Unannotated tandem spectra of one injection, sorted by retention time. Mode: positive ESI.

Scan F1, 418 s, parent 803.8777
strong (>30%): 803.8780 464.9853 801.8796
medium (5-30%): 466.9833 462.9875 439.0054 491.9965 465.9885 507.9917 437.0056

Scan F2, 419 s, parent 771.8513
strong (>30%): 388.9500 390.9482 434.9558 436.9540 292.8811 294.8793 771.8514 305.9131
medium (5-30%): 307.9108 420.9402

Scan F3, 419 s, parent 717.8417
strong (>30%): 717.8414 715.8433 294.8791 378.9482 278.8842
medium (5-30%): 292.8814 296.8772 376.9500 380.9463 276.8863

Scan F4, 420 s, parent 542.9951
strong (>30%): 294.8789 292.8816 296.8772
medium (5-30%): 278.8843 74.0719 276.8866 295.8826 280.8822 330.1685 144.0844

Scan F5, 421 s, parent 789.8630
strong (>30%): 789.8620 787.8651 321.9266 404.9641 450.9694 102.0555 294.8796
medium (5-30%): 402.9659 319.9287 448.9716

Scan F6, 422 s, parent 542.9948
strong (>30%): 294.8794 292.8815 296.8773
medium (5-30%): 278.8841 295.8826 144.0848 74.0720 276.8856 280.8819 152.0822

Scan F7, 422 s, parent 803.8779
strong (>30%): 464.9851 803.8779 801.8802 462.9869 466.9836
medium (5-30%): 465.9882 439.0059 491.9970 463.9906 102.0555

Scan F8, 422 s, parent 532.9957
strong (>30%): 294.8792 292.8814 296.8775
medium (5-30%): 278.8842 136.0873 316.1523 276.8857 327.0364 295.8830 386.1685

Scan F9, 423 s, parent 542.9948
strong (>30%): 294.8790 292.8812 296.8771
medium (5-30%): 278.8839 144.0845 330.1675 295.8830 280.8821 400.1852 373.1736

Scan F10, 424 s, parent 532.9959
strong (>30%): 294.8792 292.8813 296.8773
medium (5-30%): 316.1526 278.8849 295.8831 359.1586 136.0870 386.1695 137.0770

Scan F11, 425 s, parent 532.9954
strong (>30%): 294.8795 292.8817 296.8776
medium (5-30%): 278.8842 316.1525 295.8830 386.1692 359.1586 136.0874 137.0773

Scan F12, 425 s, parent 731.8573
strong (>30%): 731.8577 729.8606 294.8798
medium (5-30%): 72.0818 392.9637 278.8854 366.9854 292.8811 296.8773 378.9503

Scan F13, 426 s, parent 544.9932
strong (>30%): 294.8795 296.8776 292.8817
medium (5-30%): 278.8848 295.8832 330.1684 280.8823 400.1850 144.0848 373.1753

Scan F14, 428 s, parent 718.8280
strong (>30%): 718.8260 378.9478 716.8275 278.8837 294.8788 380.9458 376.9494
medium (5-30%): 715.8415 280.8807 296.8769

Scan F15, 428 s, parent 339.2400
strong (>30%): 339.2394
medium (5-30%): 173.1035 167.1429 69.0344
weak (<5%): 278.8835 129.1137

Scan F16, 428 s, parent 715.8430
strong (>30%): 378.9479 715.8423 376.9498 278.8840 294.8787 276.8860 292.8812
medium (5-30%): 380.9463 280.8806 713.8442

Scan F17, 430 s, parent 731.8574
strong (>30%): 731.8557 294.8788 278.8838 729.8581 392.9637 292.8807
medium (5-30%): 296.8772 276.8858 280.8820 422.9378

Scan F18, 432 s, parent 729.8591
strong (>30%): 294.8791 729.8585 278.8841 292.8810 296.8769 276.8862
medium (5-30%): 392.9640 390.9662 280.8818 727.8610

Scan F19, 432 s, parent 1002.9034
strong (>30%): 1002.9014 239.1045 1000.9037 282.1095 325.1155
medium (5-30%): 621.0031 227.1043 240.1099 294.8791 619.0049

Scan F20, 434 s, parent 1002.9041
strong (>30%): 1002.9001 239.1044 1000.9028 282.1099 325.1153 621.0030
medium (5-30%): 227.1037 240.1095 294.8778 619.0056

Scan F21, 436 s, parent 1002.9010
strong (>30%): 1002.9005 239.1041 1000.9025 282.1099 325.1154
medium (5-30%): 621.0038 240.1090 227.1034 664.0077 283.1136

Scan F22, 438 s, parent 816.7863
strong (>30%): 419.8888 417.8902 421.8865
medium (5-30%): 420.8917 294.8797 437.8985 418.8942
weak (<5%): 422.8878

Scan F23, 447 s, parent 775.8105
strong (>30%): 418.9054 294.8782 420.9035 292.8805 416.9076 296.8764
medium (5-30%): 276.9727 278.9708 74.0242 100.0395

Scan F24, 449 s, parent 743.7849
strong (>30%): 392.9265 280.8627 390.9280 394.9249 388.8956
medium (5-30%): 264.8678 406.9059 319.9107 278.8650 282.8608

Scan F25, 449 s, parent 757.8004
strong (>30%): 294.8784 292.8803 296.8763
medium (5-30%): 295.8818 392.9263 293.8842

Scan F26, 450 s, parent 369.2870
strong (>30%): 369.2866
medium (5-30%): 167.1432 69.0342 84.0816 83.0867
weak (<5%): 97.1016 203.1502

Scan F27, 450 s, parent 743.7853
strong (>30%): 392.9273 280.8633 394.9253 388.8965 390.9280
medium (5-30%): 264.8685 319.9106 406.9069 278.8651 282.8612

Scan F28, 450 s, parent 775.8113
strong (>30%): 294.8791 418.9062 392.9273 292.8810 296.8772 420.9052 416.9088
medium (5-30%): 390.9291 394.9257 319.9108

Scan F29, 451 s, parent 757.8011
strong (>30%): 294.8791 292.8811 296.8772
medium (5-30%): 295.8826 392.9281
weak (<5%): 293.8849

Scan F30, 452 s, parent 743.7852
strong (>30%): 392.9269 280.8633 390.9281 388.8971 394.9257 264.8687 319.9108
medium (5-30%): 406.9063 278.8659 252.9922

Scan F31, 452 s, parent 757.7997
strong (>30%): 294.8791 292.8811 296.8770
medium (5-30%): 295.8825 392.9279
weak (<5%): 293.8852

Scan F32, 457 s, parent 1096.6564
strong (>30%): 376.8952 374.8976 378.8932
medium (5-30%): 741.7676 294.9715 296.9695 294.8788 739.7701 743.7663 377.8954

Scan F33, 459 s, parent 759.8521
strong (>30%): 294.8784 296.8768 759.8501 390.9471 757.8525 406.9426
medium (5-30%): 292.8808 392.9441 307.9109 388.9494

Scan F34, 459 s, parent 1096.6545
strong (>30%): 376.8954 374.8975 378.8937
medium (5-30%): 294.9705 296.9689 741.7681 294.8788 757.7636 739.7693 743.7653

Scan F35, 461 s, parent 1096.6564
strong (>30%): 376.8952 374.8972 378.8932
medium (5-30%): 294.9703 296.9692 741.7673 294.8790 757.7615 739.7703 743.7651

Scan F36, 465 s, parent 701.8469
strong (>30%): 701.8459 699.8475
medium (5-30%): 278.8842 276.8860 280.8817 378.9490
weak (<5%): 352.9691

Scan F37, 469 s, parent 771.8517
strong (>30%): 390.9478 388.9496 294.8786 292.8806
medium (5-30%): 771.8494 420.9395 422.9374 307.9107 305.9124 434.9552

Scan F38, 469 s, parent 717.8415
strong (>30%): 717.8405 715.8429 294.8788
medium (5-30%): 292.8802 296.8762 378.9478 352.9686 380.9468 278.8845
weak (<5%): 376.9498

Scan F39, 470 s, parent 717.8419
strong (>30%): 717.8407 294.8789 715.8432
medium (5-30%): 296.8769 292.8809 378.9478 352.9683 278.8839 380.9461 376.9497

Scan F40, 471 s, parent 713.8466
strong (>30%): 294.8788 292.8810 713.8453
medium (5-30%): 378.9482 376.9504 296.8781 278.8838 352.9691 350.9700 276.8859

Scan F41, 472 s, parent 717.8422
strong (>30%): 717.8406 715.8431 294.8786
medium (5-30%): 292.8809 296.8766 378.9475 278.8827 352.9686 376.9491 380.9459

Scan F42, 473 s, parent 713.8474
strong (>30%): 294.8788 292.8812 713.8486
medium (5-30%): 378.9484 376.9507 278.8836 276.8871 296.8773 352.9686 350.9706

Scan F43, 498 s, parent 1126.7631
strong (>30%): 376.2594
medium (5-30%): 377.2626 751.5117 752.5151

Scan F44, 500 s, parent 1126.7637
strong (>30%): 376.2593
medium (5-30%): 751.5109 377.2628 752.5132

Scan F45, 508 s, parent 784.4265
strong (>30%): 398.2411
medium (5-30%): 399.2441 387.1925 331.1301

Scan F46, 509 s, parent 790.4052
strong (>30%): 387.1926 331.1302
medium (5-30%): 388.1956 404.2195 332.1327 409.1744

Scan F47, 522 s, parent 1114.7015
strong (>30%): 294.8787 438.9323 292.8810 436.9344 296.8766 440.9303
medium (5-30%): 418.9061 445.9169 802.8207 319.8751

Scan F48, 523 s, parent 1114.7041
strong (>30%): 294.8784 438.9322 292.8804 436.9341 296.8765 440.9301
medium (5-30%): 418.9058 445.9167 802.8203 319.8741

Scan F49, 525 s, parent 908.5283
strong (>30%): 184.0728 494.3235
medium (5-30%): 495.3262 185.0764

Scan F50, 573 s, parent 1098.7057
strong (>30%): 422.9369 294.8784 420.9386 424.9351
medium (5-30%): 292.8803 296.8764 376.9308 319.8735 741.8056 423.9405

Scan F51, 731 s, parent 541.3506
strong (>30%): 369.3361 184.0730
medium (5-30%): 370.3394 538.3873 95.0856
weak (<5%): 85.1017

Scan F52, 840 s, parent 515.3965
strong (>30%): 350.2571 350.7591 515.3953
medium (5-30%): 231.1426 112.0279 223.0487 295.1949 351.2599 387.2416 131.0005

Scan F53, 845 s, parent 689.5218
strong (>30%): 184.0729
medium (5-30%): 354.2691 524.3823 355.2729 524.8845 525.3826 353.2674 239.2358 185.0750 313.2725

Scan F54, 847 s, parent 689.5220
strong (>30%): 184.0730
medium (5-30%): 355.2721 354.2696 524.3832 353.2671 185.0762 524.8849
weak (<5%): 525.3826 313.2746

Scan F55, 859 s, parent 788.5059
strong (>30%): 184.0728
medium (5-30%): 788.5079 204.0869
weak (<5%): 186.0767 126.0549

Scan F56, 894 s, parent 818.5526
strong (>30%): 184.0730
medium (5-30%): 818.5552 204.0868 185.0767

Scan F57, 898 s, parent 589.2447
strong (>30%): 589.2442
medium (5-30%): 533.2545 435.3834 529.2239 530.2302 485.2327 436.3860 534.2590

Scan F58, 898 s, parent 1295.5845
strong (>30%): 659.2874 660.2905
medium (5-30%): 637.3061 638.3096 661.2946
weak (<5%): 1295.5862 654.3325

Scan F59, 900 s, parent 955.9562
strong (>30%): 637.3049 638.3084
medium (5-30%): 581.2424 582.2458 639.3111

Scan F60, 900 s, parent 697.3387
strong (>30%): 637.3053 581.2430 659.2870 638.3083
medium (5-30%): 393.0859 525.1803 337.0240 582.2471 639.3113 526.1842

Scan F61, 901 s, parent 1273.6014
strong (>30%): 637.3051 638.3081
medium (5-30%): 1273.6017 581.2421 639.3105

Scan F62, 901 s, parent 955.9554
strong (>30%): 637.3050 638.3083
medium (5-30%): 581.2426 582.2456 639.3110

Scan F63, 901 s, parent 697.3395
strong (>30%): 637.3044 581.2427 659.2870 638.3086
medium (5-30%): 525.1801 393.0861 582.2465 337.0235 639.3094 526.1835

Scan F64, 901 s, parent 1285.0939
strong (>30%): 637.3047 659.2875 638.3083
medium (5-30%): 660.2902 581.2421 639.3115 1273.6040
weak (<5%): 654.3320 1274.6046

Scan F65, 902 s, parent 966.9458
strong (>30%): 637.3054 659.2873 638.3094
medium (5-30%): 581.2423 660.2903 654.3314 966.9483 582.2460 639.3117
weak (<5%): 661.2925

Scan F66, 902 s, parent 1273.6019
strong (>30%): 637.3060 638.3095
medium (5-30%): 581.2435 1273.6036 639.3121
weak (<5%): 582.2473

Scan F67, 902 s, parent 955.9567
strong (>30%): 637.3062 638.3095
medium (5-30%): 581.2435 582.2471 639.3128

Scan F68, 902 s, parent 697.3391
strong (>30%): 637.3060 581.2438 659.2884 638.3102
medium (5-30%): 393.0868 525.1812 337.0239 582.2468 639.3126 526.1834

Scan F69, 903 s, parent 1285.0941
strong (>30%): 637.3060 659.2878 638.3091
medium (5-30%): 660.2919 581.2430 639.3134 1273.6022
weak (<5%): 654.3334 1274.6090

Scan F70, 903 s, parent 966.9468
strong (>30%): 637.3063 659.2887 638.3097
medium (5-30%): 581.2444 660.2925 654.3331 966.9492 582.2462 639.3116
weak (<5%): 655.3368

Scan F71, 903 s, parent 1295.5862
strong (>30%): 659.2878 637.3059
medium (5-30%): 660.2913 638.3099 661.2939 1295.5848 654.3328
weak (<5%): 639.3148

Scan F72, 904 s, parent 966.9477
strong (>30%): 637.3056 659.2872 638.3092 581.2427
medium (5-30%): 660.2919 582.2471 654.3331 639.3120 966.9464

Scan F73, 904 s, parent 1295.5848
strong (>30%): 659.2873 660.2908 637.3055
medium (5-30%): 638.3089 661.2947 1295.5862
weak (<5%): 654.3318

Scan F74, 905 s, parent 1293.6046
strong (>30%): 659.2877 637.3055 660.2908
medium (5-30%): 638.3096 654.3325 639.3112 661.2946
weak (<5%): 655.3354

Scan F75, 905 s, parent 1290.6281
strong (>30%): 637.3054 659.2878 638.3094
medium (5-30%): 654.3300 581.2437 655.3351 660.2916 639.3135 204.0855
weak (<5%): 582.2463

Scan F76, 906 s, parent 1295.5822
strong (>30%): 659.2878 660.2914
medium (5-30%): 637.3058 638.3096 654.3306 661.2944 1295.5833

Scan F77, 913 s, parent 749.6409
strong (>30%): 184.0730 115.0869
medium (5-30%): 749.6391 185.0763 116.0703

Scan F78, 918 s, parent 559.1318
strong (>30%): 559.1309
medium (5-30%): 373.0990 225.0610 223.0634 374.1019
weak (<5%): 224.0647

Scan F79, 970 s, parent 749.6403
strong (>30%): 184.0734
medium (5-30%): 115.0870 749.6407 185.0764
weak (<5%): 116.0708

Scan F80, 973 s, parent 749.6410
strong (>30%): 184.0734 115.0869
medium (5-30%): 749.6420 116.0709 185.0762

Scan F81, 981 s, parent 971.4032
strong (>30%): 971.4027
medium (5-30%): 525.2408 526.2446 950.4291
weak (<5%): 119.0844 447.1714 347.1399 547.2214

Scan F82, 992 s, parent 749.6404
strong (>30%): 184.0729
medium (5-30%): 115.0865 749.6387
weak (<5%): 116.0702 185.0766 420.3479

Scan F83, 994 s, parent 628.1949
strong (>30%): 371.1006 223.0634 355.0696 372.1013
medium (5-30%): 281.0508 266.9988 445.1191 73.0472 373.0989 299.0619

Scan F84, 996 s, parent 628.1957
strong (>30%): 371.1010 223.0634 355.0702 73.0474 372.1022 281.0515
medium (5-30%): 266.9990 299.0620 285.0100 445.1201

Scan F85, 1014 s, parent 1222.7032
strong (>30%): 885.3681 886.3710
medium (5-30%): 887.3750 767.2895 119.0857 768.2943 807.3204

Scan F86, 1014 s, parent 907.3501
strong (>30%): 907.3499
medium (5-30%): 886.3712 119.0857
weak (<5%): 887.3735 184.0725

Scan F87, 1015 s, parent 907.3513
strong (>30%): 907.3505
medium (5-30%): 886.3708 119.0854
weak (<5%): 184.0739 887.3784

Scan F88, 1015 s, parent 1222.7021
strong (>30%): 885.3684 886.3724
medium (5-30%): 887.3749 767.2911 119.0860 768.2949 807.3220
weak (<5%): 1222.6998

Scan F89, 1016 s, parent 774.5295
strong (>30%): 184.0732 277.1794
medium (5-30%): 774.5298 137.0596 249.1858 772.5907 278.1833
weak (<5%): 185.0761 383.2424 633.5050

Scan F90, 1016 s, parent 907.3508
strong (>30%): 907.3500
medium (5-30%): 119.0855 886.3698
weak (<5%): 184.0731 887.3740

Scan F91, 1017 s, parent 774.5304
strong (>30%): 184.0733
medium (5-30%): 277.1794 774.5297 137.0597 437.3246 278.1833
weak (<5%): 249.1853 185.0764

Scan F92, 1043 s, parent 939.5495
strong (>30%): 556.1965 629.2263 557.1999 939.5488
medium (5-30%): 630.2277 558.1984 184.0734 631.2274 574.2077 559.1992

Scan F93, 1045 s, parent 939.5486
strong (>30%): 556.1948 629.2228 939.5468 557.1976
medium (5-30%): 630.2265 558.1948 631.2267 184.0732 574.2064 587.2114

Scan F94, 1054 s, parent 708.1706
strong (>30%): 184.0732 708.1693
medium (5-30%): 373.0987 204.0416 705.5258 223.0632 704.5236 372.1007 115.0866 374.1000

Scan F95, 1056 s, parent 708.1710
strong (>30%): 184.0730
medium (5-30%): 704.5211 705.5247 708.1693 204.0409 185.0759
weak (<5%): 115.0864 86.0970 706.5297

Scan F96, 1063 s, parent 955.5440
strong (>30%): 955.5414 555.1878 572.1914 627.2092 573.1964 645.2196 556.1902
medium (5-30%): 628.2122 574.1956 646.2233

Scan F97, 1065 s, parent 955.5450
strong (>30%): 555.1876 955.5430 572.1902 627.2089 573.1959 645.2192 556.1900
medium (5-30%): 628.2115 646.2224 574.1940

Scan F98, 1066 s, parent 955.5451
strong (>30%): 555.1877 955.5417 572.1910 573.1953 627.2097 556.1909 645.2197
medium (5-30%): 628.2121 646.2224 574.1959

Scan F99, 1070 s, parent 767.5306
strong (>30%): 184.0732
medium (5-30%): 767.5289 185.0771
weak (<5%): 125.0002 146.9813 497.3098

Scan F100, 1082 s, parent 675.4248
strong (>30%): 675.4231
medium (5-30%): 184.0733 119.0852

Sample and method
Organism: Aplysina (sponge)
Sample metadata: extract: dichloromethane-methanol (1:1); material: frozen sponge tissue; method: C18 reversed phase, positive ESI, Bruker ImpactII Qq-TOF
Study: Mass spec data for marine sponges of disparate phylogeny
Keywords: Marine sponge, Natural products
